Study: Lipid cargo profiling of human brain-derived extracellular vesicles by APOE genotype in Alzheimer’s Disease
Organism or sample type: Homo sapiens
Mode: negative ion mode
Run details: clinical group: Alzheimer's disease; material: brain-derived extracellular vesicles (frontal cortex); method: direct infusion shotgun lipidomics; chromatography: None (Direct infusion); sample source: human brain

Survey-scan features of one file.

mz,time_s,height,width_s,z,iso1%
812.546,2,7.3e5,31,-,-
695.415,2,3.6e5,32,-,-
793.536,2,3.1e5,31,-,-
626.529,2,3.0e5,44,-,-
611.096,2,3.0e5,3,-,-
716.524,2,2.8e5,31,1,55
846.550,2,2.5e5,32,-,-
686.604,2,2.0e5,31,-,-
722.514,2,1.9e5,34,-,-
759.538,2,1.8e5,15,-,-
772.551,2,1.6e5,31,-,-
778.539,2,1.4e5,32,-,-
658.239,2,1.4e5,20,3,185
783.467,6,2.3e5,31,-,-
602.327,6,2.9e5,44,-,-
888.669,6,2.4e5,31,1,53
834.623,6,2.2e5,31,-,-
725.477,6,2.0e5,43,-,-
705.435,6,2.0e5,27,1,38
806.547,6,2.0e5,20,-,-
762.566,6,1.9e5,25,1,49
852.506,6,1.7e5,27,1,43
714.302,6,1.5e5,28,-,-
744.519,6,1.4e5,31,-,-
794.548,7,7.0e6,32,1,50
600.513,7,5.5e6,43,1,40
768.532,7,3.3e6,32,1,45
682.591,7,1.7e6,66,1,46
598.497,7,1.3e6,43,1,43
747.519,7,9.7e5,32,-,-
737.538,7,9.3e5,32,1,50
766.517,7,6.8e5,32,1,46
823.583,7,6.6e5,32,-,-
586.497,7,5.9e5,35,-,-
684.607,7,5.9e5,43,1,53
629.492,7,5.2e5,32,-,-
771.534,7,4.9e5,27,-,-
679.508,7,4.7e5,43,-,-
775.550,7,4.5e5,34,-,-
654.560,7,4.1e5,43,1,42
